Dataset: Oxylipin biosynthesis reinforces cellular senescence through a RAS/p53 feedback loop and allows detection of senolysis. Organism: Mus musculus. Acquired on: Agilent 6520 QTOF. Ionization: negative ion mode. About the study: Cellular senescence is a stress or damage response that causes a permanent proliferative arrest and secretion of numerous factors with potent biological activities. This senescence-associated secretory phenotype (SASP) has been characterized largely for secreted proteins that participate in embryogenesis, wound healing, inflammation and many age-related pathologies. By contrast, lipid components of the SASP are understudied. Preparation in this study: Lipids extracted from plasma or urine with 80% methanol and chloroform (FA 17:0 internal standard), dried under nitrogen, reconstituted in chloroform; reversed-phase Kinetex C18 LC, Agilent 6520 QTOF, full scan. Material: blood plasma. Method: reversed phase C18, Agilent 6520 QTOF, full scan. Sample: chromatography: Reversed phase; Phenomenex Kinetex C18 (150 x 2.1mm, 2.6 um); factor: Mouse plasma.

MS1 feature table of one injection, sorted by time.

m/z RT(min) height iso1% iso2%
241.146 27.89 1.7e3 - -
565.478 27.89 1.7e3 - -
837.585 27.89 1.5e3 - -
981.715 27.89 1.4e3 - -
895.647 27.89 1.3e3 - -
748.640 27.89 1.3e3 - -
720.372 27.89 1.2e3 - -
903.641 27.89 1.1e3 - -
311.975 27.91 1.6e3 - -
765.599 27.91 1.6e3 - -
873.708 27.91 1.4e3 - -
693.579 27.91 1.4e3 - -
674.640 27.91 1.1e3 - -
771.651 27.93 1.7e3 - -
84.012 27.93 1.6e3 - -
167.103 27.93 1.5e3 - -
121.064 27.93 1.2e3 - -
750.388 27.94 2.4e3 - -
776.635 27.94 2.2e3 - -
807.622 27.94 1.9e3 - -
679.575 27.94 1.8e3 - -
721.558 27.94 1.8e3 - -
805.610 27.94 1.7e3 - -
623.493 27.94 1.6e3 - -
955.689 27.94 1.5e3 - -
695.551 27.94 1.5e3 - -
813.580 27.94 1.4e3 - -
961.774 27.94 1.3e3 - -
243.140 27.94 1.2e3 - -
947.752 27.94 1.2e3 - -
224.029 27.96 2.3e3 - -
171.100 27.96 2.1e3 - -
184.178 27.96 1.7e3 - -
563.509 27.96 1.6e3 - -
634.609 27.96 1.4e3 - -
523.430 27.96 1.2e3 - -
151.109 27.98 1.7e3 - -
229.165 27.98 1.6e3 - -
677.585 27.98 1.5e3 - -
174.967 27.98 1.4e3 - -
131.036 27.98 1.3e3 - -
609.499 27.99 2.2e3 - -
851.654 27.99 1.8e3 - -
821.625 27.99 1.7e3 - -
951.591 27.99 1.6e3 - -
371.210 27.99 1.5e3 - -
826.627 27.99 1.4e3 - -
511.390 27.99 1.3e3 - -
523.423 28.01 1.4e3 - -
285.267 28.01 1.4e3 - -
466.441 28.03 2.2e3 - -
157.050 28.03 2.1e3 - -
563.522 28.03 2.0e3 - -
190.944 28.03 1.2e3 - -
564.532 28.03 8.2e2 - -
862.563 28.05 2.4e3 - -
767.575 28.05 2.2e3 - -
861.565 28.05 2.0e3 - -
981.681 28.05 1.7e3 - -
425.306 28.05 1.6e3 - -
735.560 28.05 1.6e3 - -
783.552 28.05 1.5e3 - -
827.620 28.05 1.5e3 - -
273.137 28.05 1.3e3 - -
965.710 28.05 1.2e3 - -
325.238 28.06 2.4e3 - -
772.650 28.06 1.6e3 - -
748.650 28.06 1.5e3 - -
609.510 28.06 1.4e3 - -
777.647 28.06 1.2e3 - -
619.529 28.06 1.1e3 - -
293.198 28.06 1.0e3 - -
804.471 28.06 9.9e2 - -
935.701 28.06 8.0e2 - -
509.427 28.08 1.6e3 - -
109.030 28.08 1.3e3 - -
93.032 28.08 1.3e3 - -
625.465 28.10 1.7e3 - -
720.372 28.10 1.6e3 - -
1009.717 28.10 1.4e3 - -
765.588 28.10 1.4e3 - -
939.688 28.10 1.3e3 - -
593.512 28.11 2.2e3 - -
167.071 28.11 1.8e3 - -
279.229 28.11 1.6e3 - -
123.080 28.13 2.2e3 - -
137.093 28.13 1.8e3 - -
771.645 28.13 1.7e3 - -
282.249 28.13 1.6e3 - -
579.505 28.13 1.5e3 - -
788.529 28.13 1.3e3 - -
791.662 28.13 1.1e3 - -
807.629 28.15 1.8e3 - -
861.762 28.15 1.6e3 - -
808.619 28.15 1.5e3 - -
973.782 28.15 1.2e3 - -
1065.763 28.15 1.0e3 - -
1105.839 28.15 1.0e3 - -
173.078 28.16 1.3e3 - -
773.649 28.16 1.3e3 - -
143.104 28.18 2.0e3 - -
507.445 28.18 1.9e3 - -
381.323 28.18 1.8e3 - -
591.531 28.18 1.5e3 - -
121.064 28.18 1.4e3 - -
674.640 28.18 1.4e3 - -
695.577 28.18 1.2e3 - -
98.037 28.18 1.1e3 - -
680.609 28.20 2.2e3 - -
698.560 28.20 2.1e3 - -
725.562 28.20 1.8e3 - -
887.585 28.20 1.7e3 - -
963.743 28.20 1.7e3 - -
778.428 28.20 1.7e3 - -
623.491 28.20 1.6e3 - -
325.302 28.20 1.6e3 - -
829.638 28.20 1.4e3 - -
911.647 28.20 1.3e3 - -
514.894 28.20 1.2e3 - -
987.749 28.20 1.1e3 - -
607.513 28.21 1.6e3 - -
118.059 28.21 9.3e2 - -
525.409 28.21 8.7e2 - -
153.055 28.23 2.4e3 - -
330.289 28.23 1.5e3 - -
89.030 28.23 1.3e3 - -
169.156 28.23 1.2e3 - -
829.768 28.23 9.6e2 - -
589.512 28.23 8.7e2 - -
836.426 28.25 2.2e3 - -
851.631 28.25 1.9e3 - -
1036.993 28.25 1.6e3 - -
975.764 28.25 1.5e3 - -
1021.763 28.25 1.4e3 - -
903.719 28.25 1.3e3 - -
390.311 28.25 1.2e3 - -
839.620 28.26 1.1e3 - -
181.156 28.28 2.1e3 - -
133.052 28.28 1.8e3 - -
157.050 28.28 1.8e3 - -
93.034 28.28 1.1e3 - -
739.549 28.28 1.0e3 - -
575.491 28.28 8.9e2 - -
819.619 28.30 2.0e3 - -
595.484 28.30 2.0e3 - -
821.629 28.30 2.0e3 - -
607.498 28.30 1.7e3 - -
509.414 28.30 1.5e3 - -
965.706 28.30 1.4e3 - -
991.785 28.30 1.4e3 - -
947.730 28.30 1.4e3 - -
838.432 28.30 1.3e3 - -
1005.767 28.30 1.3e3 - -
709.943 28.30 1.1e3 - -
1009.740 28.30 1.0e3 - -
171.101 28.31 2.2e3 - -
620.595 28.31 2.1e3 - -
771.650 28.31 1.7e3 - -
691.571 28.31 1.5e3 - -
748.632 28.31 1.5e3 - -
123.045 28.31 1.4e3 - -
793.639 28.31 1.2e3 - -
873.740 28.31 1.0e3 - -
923.722 28.31 9.5e2 - -
165.091 28.33 1.5e3 - -
605.540 28.33 1.3e3 - -
887.777 28.33 9.4e2 - -
901.743 28.33 7.6e2 - -
737.578 28.35 2.3e3 - -
865.618 28.35 2.1e3 - -
763.629 28.35 1.9e3 - -
639.474 28.35 1.9e3 - -
677.555 28.35 1.8e3 - -
777.661 28.35 1.7e3 - -
828.644 28.35 1.7e3 - -
721.561 28.35 1.6e3 - -
963.764 28.35 1.5e3 - -
811.575 28.35 1.4e3 - -
855.629 28.35 1.4e3 - -
841.966 28.35 1.1e3 - -
423.403 28.36 2.5e3 - -
409.375 28.36 2.3e3 - -
407.316 28.36 1.4e3 - -
719.606 28.36 1.3e3 - -
772.639 28.36 1.2e3 - -
135.080 28.36 1.1e3 - -
505.426 28.36 9.2e2 - -
634.607 28.38 1.5e3 - -
521.452 28.38 1.4e3 - -
767.567 28.40 2.5e3 - -
909.557 28.40 2.2e3 - -
580.215 28.40 2.2e3 - -
397.330 28.40 2.1e3 - -
609.501 28.40 1.9e3 - -
919.711 28.40 1.8e3 - -
801.586 28.40 1.8e3 - -
797.589 28.40 1.8e3 - -
725.550 28.40 1.8e3 - -
739.565 28.40 1.5e3 - -
593.125 28.40 1.4e3 - -
